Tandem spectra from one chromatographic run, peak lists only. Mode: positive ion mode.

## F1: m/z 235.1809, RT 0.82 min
- 86.0966 155
- 213.9246 98
- 218.1173 53
- 219.1058 56
- 235.1836 1000

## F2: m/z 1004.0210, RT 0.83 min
- 248.9131 153
- 321.9082 74
- 392.9782 137
- 446.8148 98
- 484.9948 82
- 734.9312 79
- 779.5439 57
- 943.9921 1000
- 945.0296 142
- 945.2869 74
- 946.8555 49
- 946.9772 134
- 967.0515 49

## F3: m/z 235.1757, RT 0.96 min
- 86.0954 173
- 131.9285 74
- 148.1492 28
- 163.0668 72
- 165.0079 54
- 173.0770 108
- 206.9944 40
- 220.0567 89
- 235.1770 1000

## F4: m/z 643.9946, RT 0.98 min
- 208.8366 250
- 293.1445 486
- 377.1047 1000
- 378.8644 445

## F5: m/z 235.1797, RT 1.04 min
- 86.0962 139
- 101.0625 52
- 176.0691 43
- 181.1532 61
- 217.1106 75
- 235.1778 1000

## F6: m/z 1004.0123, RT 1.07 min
- 80.9493 138
- 350.7490 109
- 380.9809 162
- 416.2402 24
- 464.8976 42
- 496.7350 77
- 504.1293 39
- 507.1619 85
- 550.7034 59
- 550.8044 26
- 564.6099 39
- 644.0270 70
- 644.3724 44
- 644.6638 37
- 645.1952 42
- 719.6723 83
- 777.1715 33
- 922.0124 63
- 927.5800 39
- 943.9896 1000
- 944.9930 158
- 955.1158 59

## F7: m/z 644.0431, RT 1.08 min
- 176.9801 1000
- 294.0900 883
- 407.6814 300
- 412.8007 400
- 504.9507 533
- 509.0166 383

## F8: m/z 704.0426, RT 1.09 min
- 84.0797 79
- 190.0483 40
- 451.9198 49
- 501.7892 61
- 503.1422 48
- 505.2063 35
- 535.9218 46
- 560.4783 33
- 569.6269 39
- 604.9974 35
- 618.7718 36
- 622.0371 102
- 636.7706 36
- 637.0638 40
- 644.0115 1000
- 645.0162 144

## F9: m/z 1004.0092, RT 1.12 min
- 124.0381 128
- 364.3525 31
- 413.2540 99
- 546.9213 102
- 602.0293 99
- 825.6088 58
- 923.0673 92
- 943.9976 1000
- 944.9872 128
- 946.4026 56

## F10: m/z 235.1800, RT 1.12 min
- 86.0961 101
- 195.0007 18
- 213.9665 88
- 228.9667 39
- 229.9821 34
- 235.1828 1000

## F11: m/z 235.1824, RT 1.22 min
- 86.0961 162
- 87.0964 88
- 103.0340 76
- 120.0847 24
- 139.0229 63
- 207.0052 81
- 217.1017 78
- 235.1808 1000

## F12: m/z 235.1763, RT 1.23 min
- 86.0963 873
- 135.1126 789
- 143.1019 591
- 179.9727 479
- 210.9666 859
- 213.9231 733
- 215.9586 1000
- 216.9368 479

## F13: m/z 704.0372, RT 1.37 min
- 465.9853 98
- 503.4144 42
- 523.0188 70
- 584.2928 52
- 644.0123 1000
- 645.0051 315
- 646.0172 42
- 648.4362 24

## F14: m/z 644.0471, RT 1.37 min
- 356.9189 1000
- 361.9384 354
- 465.7855 708
- 510.7629 708

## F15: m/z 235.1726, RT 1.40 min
- 86.0953 95
- 138.9091 41
- 165.0946 84
- 173.0811 72
- 192.9536 18
- 194.0544 61
- 235.1763 1000

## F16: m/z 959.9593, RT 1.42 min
- 361.9325 174
- 476.9086 135
- 562.8984 262
- 601.7919 193
- 616.7975 50
- 644.0222 452
- 645.0090 124
- 656.5762 212
- 660.5198 170
- 660.8875 112
- 674.0093 89
- 811.6584 170
- 903.8767 70
- 907.5358 166
- 957.9688 224
- 959.9672 1000

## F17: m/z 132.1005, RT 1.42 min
- 86.0952 148
- 113.9635 329
- 132.1017 1000

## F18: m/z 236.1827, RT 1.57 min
- 95.0817 258
- 177.0852 445
- 212.9633 273
- 223.0151 641
- 229.9900 313
- 236.1799 1000

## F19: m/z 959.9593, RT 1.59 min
- 249.9353 121
- 281.1080 207
- 488.8464 128
- 643.9965 124
- 733.8738 131
- 793.9096 100
- 805.9747 110
- 819.0850 93
- 957.9810 65
- 959.9692 1000

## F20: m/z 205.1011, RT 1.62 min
- 143.9977 79
- 144.0751 125
- 144.9968 61
- 146.0611 167
- 158.0027 88
- 169.0884 69
- 170.0643 68
- 177.0255 77
- 187.0020 89
- 187.1033 43
- 188.0695 1000
- 189.0664 116
- 190.0926 29

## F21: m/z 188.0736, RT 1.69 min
- 125.1346 180
- 131.9749 131
- 147.0621 134
- 151.1101 180
- 163.9072 167
- 168.9795 144
- 171.0242 125
- 177.9785 125
- 182.1244 239
- 188.0721 1000

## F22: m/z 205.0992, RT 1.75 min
- 146.0673 71
- 159.0941 46
- 169.1240 49
- 188.0701 1000
- 189.0759 293
- 205.0975 274

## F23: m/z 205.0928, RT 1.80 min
- 146.0610 75
- 147.0646 21
- 163.0327 21
- 188.0715 1000
- 189.0751 136
- 205.0958 272

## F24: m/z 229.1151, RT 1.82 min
- 110.0993 194
- 132.9580 264
- 169.0548 174
- 169.0893 236
- 176.9055 257
- 177.9961 201
- 183.1146 510
- 183.1513 160
- 184.1196 153
- 187.0008 233
- 195.1356 188
- 204.9703 170
- 211.1158 288
- 229.1168 1000

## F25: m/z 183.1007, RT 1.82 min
- 97.9674 76
- 98.9703 154
- 114.9646 100
- 125.0560 104
- 141.9596 260
- 154.9577 149
- 159.9682 305
- 183.0991 1000

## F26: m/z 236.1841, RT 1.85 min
- 86.0924 362
- 125.0975 1000
- 207.0606 638
- 212.9693 862
- 219.9669 586

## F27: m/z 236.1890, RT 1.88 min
- 86.0950 1000
- 125.0322 787
- 154.9660 167
- 181.9528 147
- 189.0257 193
- 213.9221 307

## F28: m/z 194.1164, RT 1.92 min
- 80.9391 104
- 122.0564 140
- 135.0451 123
- 164.9920 102
- 194.1154 1000

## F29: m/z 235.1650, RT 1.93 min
- 86.0929 1000
- 157.0795 816
- 177.0770 490
- 209.0714 459
- 217.0848 122

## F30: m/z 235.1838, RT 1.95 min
- 188.1398 932
- 207.0293 1000
- 207.0527 678
- 213.9232 814

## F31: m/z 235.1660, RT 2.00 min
- 86.0947 1000
- 141.9932 441
- 187.0050 542
- 188.9827 288
- 194.0963 492
- 210.9599 424
- 212.0664 339
- 212.9720 305
- 213.9550 517

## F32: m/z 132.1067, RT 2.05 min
- 85.9280 124
- 86.0966 1000
- 108.9118 215
- 113.9642 290

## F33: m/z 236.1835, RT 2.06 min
- 125.0302 976
- 143.1011 581
- 162.0683 667
- 169.9270 803
- 190.1613 963
- 193.0705 840
- 205.0058 383
- 212.9772 432
- 230.9699 1000

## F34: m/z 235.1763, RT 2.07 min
- 86.0946 1000
- 99.9910 232
- 125.0312 357
- 176.0554 208

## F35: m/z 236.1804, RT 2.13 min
- 86.0978 1000
- 114.1043 258
- 204.0156 132
- 211.9414 373
- 229.9998 373
- 236.1805 483

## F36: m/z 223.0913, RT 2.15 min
- 198.9590 569
- 201.9743 845
- 213.0069 1000

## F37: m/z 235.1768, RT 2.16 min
- 86.0967 730
- 125.0289 93
- 213.1067 66
- 218.1071 118
- 235.1785 1000

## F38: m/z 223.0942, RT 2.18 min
- 101.9809 112
- 223.0932 1000

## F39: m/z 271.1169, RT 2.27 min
- 98.9758 87
- 103.0384 87
- 169.0572 74
- 184.0784 100
- 202.0383 63
- 205.0091 35
- 209.0681 76
- 216.1434 93
- 225.1177 100
- 228.1143 186
- 229.0331 100
- 229.1124 91
- 246.0685 82
- 253.1566 97
- 254.0821 100
- 266.9100 99
- 271.1191 1000

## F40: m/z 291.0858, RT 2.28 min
- 123.0399 199
- 139.0397 793
- 141.0441 250
- 165.0570 288
- 171.0661 113
- 177.0029 148
- 207.0743 102
- 249.0728 86
- 250.9837 105
- 255.1551 75
- 273.0802 390
- 291.0892 1000

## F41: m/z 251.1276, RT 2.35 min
- 149.1305 817
- 165.1079 916
- 194.1316 929
- 208.9380 803
- 217.0806 380
- 234.1219 1000

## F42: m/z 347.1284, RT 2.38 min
- 145.0555 129
- 153.0562 118
- 184.1145 104
- 185.0806 1000
- 186.0832 91
- 204.0486 114
- 294.8884 83
- 308.2607 69
- 318.1244 94
- 345.1216 42

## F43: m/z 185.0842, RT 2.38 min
- 125.0629 431
- 163.1194 248
- 185.0824 1000

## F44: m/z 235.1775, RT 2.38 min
- 86.0996 361
- 91.0584 76
- 190.1521 42
- 195.1066 48
- 210.9574 60
- 229.9889 46
- 233.0970 61
- 235.1807 1000

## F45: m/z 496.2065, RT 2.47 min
- 133.0466 229
- 178.0582 127
- 182.0535 120
- 185.0805 1000
- 192.0179 115
- 193.0823 86
- 197.0731 106
- 207.0832 113
- 209.0810 366
- 227.0925 382
- 231.0375 104
- 239.0808 109
- 248.0788 91
- 259.0736 163
- 281.1039 161
- 317.1199 210
- 347.1416 134
- 359.2485 131
- 379.1003 149
- 459.1010 156
- 479.1825 156
- 494.1534 79

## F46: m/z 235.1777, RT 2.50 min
- 86.0965 117
- 87.0977 31
- 123.0779 29
- 133.0799 20
- 174.9393 42
- 175.0434 44
- 192.9417 24
- 193.0609 24
- 235.1791 1000

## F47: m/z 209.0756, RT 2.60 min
- 116.0670 31
- 149.0591 179
- 151.1181 137
- 166.1092 155
- 166.9566 91
- 168.0756 117
- 209.0773 1000

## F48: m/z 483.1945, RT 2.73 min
- 116.0412 609
- 137.0562 478
- 168.0410 609
- 225.1096 522
- 263.0598 543
- 267.1559 598
- 299.2045 565
- 311.3550 185
- 323.2248 565
- 345.1245 511
- 348.1514 533
- 376.0825 326
- 452.8470 489
- 481.2691 1000

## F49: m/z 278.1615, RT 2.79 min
- 120.0798 226
- 166.0797 202
- 200.9693 234
- 218.0890 194
- 232.8949 206
- 255.9495 129
- 259.0946 214
- 276.0844 137
- 278.1607 1000

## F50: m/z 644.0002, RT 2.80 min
- 181.0857 578
- 246.9899 1000
- 284.0582 672
- 300.0847 703
- 301.9325 516
- 378.7966 906
- 405.0602 688
- 428.0673 578
- 464.9726 172
- 526.1024 453
- 563.1610 500

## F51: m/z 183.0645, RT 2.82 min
- 113.9627 189
- 123.0438 256
- 131.9725 146
- 155.0644 355
- 159.9644 462
- 161.9963 93
- 169.0426 206
- 177.9779 243
- 178.9879 233
- 183.0631 1000

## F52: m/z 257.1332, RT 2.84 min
- 102.9662 820
- 140.0784 900
- 181.0844 260
- 198.0426 560
- 205.0476 920
- 215.0414 740
- 239.1379 1000

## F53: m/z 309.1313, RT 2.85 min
- 123.0790 344
- 127.0461 348
- 180.1365 252
- 181.0486 172
- 222.1578 293
- 235.0129 222
- 241.0456 252
- 260.9172 283
- 264.1152 242
- 271.1299 182
- 309.1330 1000

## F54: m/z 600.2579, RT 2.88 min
- 163.0392 88
- 203.0662 58
- 237.1124 67
- 249.1124 1000
- 250.1140 214
- 251.1239 165
- 252.1329 45
- 264.0251 45
- 267.1247 600
- 268.1422 108
- 313.1548 43
- 341.1236 47
- 370.0984 42
- 394.9028 48
- 443.1116 29
- 496.1484 43
- 540.9770 42

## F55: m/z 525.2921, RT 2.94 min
- 112.0644 234
- 151.0384 225
- 165.0264 286
- 169.0485 242
- 181.0489 502
- 189.0947 225
- 219.1010 1000
- 225.0806 106
- 237.1094 295
- 251.1216 203
- 301.1175 198
- 340.1298 97
- 341.1396 154
- 343.1105 181
- 417.0202 225
- 443.1828 304
- 479.9581 145
- 480.1783 181
- 525.2917 943

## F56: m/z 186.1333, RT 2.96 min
- 121.0621 123
- 141.0904 154
- 145.0975 73
- 151.9354 176
- 153.9532 71
- 158.0112 121
- 163.1118 1000
- 163.1443 151
- 164.1149 141
- 167.1071 154
- 169.1220 83
- 181.1217 423
- 181.9539 194
- 186.1313 612

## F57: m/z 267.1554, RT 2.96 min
- 97.0610 30
- 99.0434 113
- 163.1057 123
- 167.1063 106
- 171.1167 126
- 174.9936 59
- 181.0948 154
- 205.1243 134
- 210.0959 121
- 249.1113 86
- 267.1591 1000

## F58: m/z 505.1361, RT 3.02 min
- 139.0515 114
- 145.0642 99
- 191.1329 99
- 214.1966 92
- 242.0176 76
- 263.1877 116
- 273.0717 92
- 280.0894 88
- 283.1814 76
- 287.0157 70
- 307.1487 90
- 311.1282 162
- 312.1876 76
- 329.1290 74
- 346.1049 114
- 371.2028 97
- 379.1714 119
- 399.0129 58
- 424.8809 61
- 450.7879 78
- 503.3121 72
- 505.1310 1000

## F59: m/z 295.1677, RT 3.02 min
- 123.1156 288
- 139.0507 284
- 219.1367 218
- 237.1274 133
- 239.9610 172
- 250.9353 179
- 260.0729 126
- 272.9029 154
- 293.1380 242
- 295.1637 1000

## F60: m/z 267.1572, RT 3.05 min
- 99.0406 29
- 109.9490 21
- 161.0079 17
- 161.1334 26
- 167.1022 18
- 169.0762 13
- 173.0513 24
- 189.0903 31
- 190.0849 21
- 193.0047 14
- 204.0752 24
- 207.1390 23
- 209.0873 17
- 217.0810 23
- 234.0912 31
- 249.1143 405
- 249.1465 21
- 249.2286 20
- 250.1152 59
- 250.1533 19
- 251.2072 28
- 267.1562 1000

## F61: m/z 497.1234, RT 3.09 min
- 140.0590 62
- 163.0785 132
- 167.0708 132
- 181.0490 1000
- 182.0532 156
- 182.1975 62
- 199.0560 299
- 205.0544 44
- 219.0643 88
- 265.0881 203
- 311.1302 65
- 325.0890 148
- 326.0989 148
- 337.0784 190
- 340.0445 42
- 343.1058 49
- 383.0918 114
- 421.0356 57
- 424.2495 68
- 429.1377 75
- 446.0278 101
- 495.1911 65

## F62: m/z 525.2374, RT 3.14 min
- 137.0595 750
- 151.0737 289
- 163.0749 597
- 165.0786 211
- 175.0720 205
- 181.0554 143
- 189.1000 182
- 190.0537 211
- 219.0932 227
- 238.0865 179
- 260.0360 211
- 261.1122 159
- 263.1813 149
- 267.1549 153
- 327.1570 1000
- 328.1672 276
- 329.1642 162
- 332.1241 156
- 343.1132 169
- 363.1769 146
- 424.1796 179
- 449.0275 172

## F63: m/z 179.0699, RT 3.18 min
- 119.0545 67
- 133.0635 73
- 147.0383 56
- 161.0578 180
- 179.0717 1000

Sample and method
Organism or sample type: Homo sapiens
MS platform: maXis
Preparation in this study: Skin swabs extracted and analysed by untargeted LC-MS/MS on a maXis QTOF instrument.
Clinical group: healthy
Material: skin swab
Data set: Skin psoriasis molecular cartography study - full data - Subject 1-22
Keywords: Skin, Psoriasis
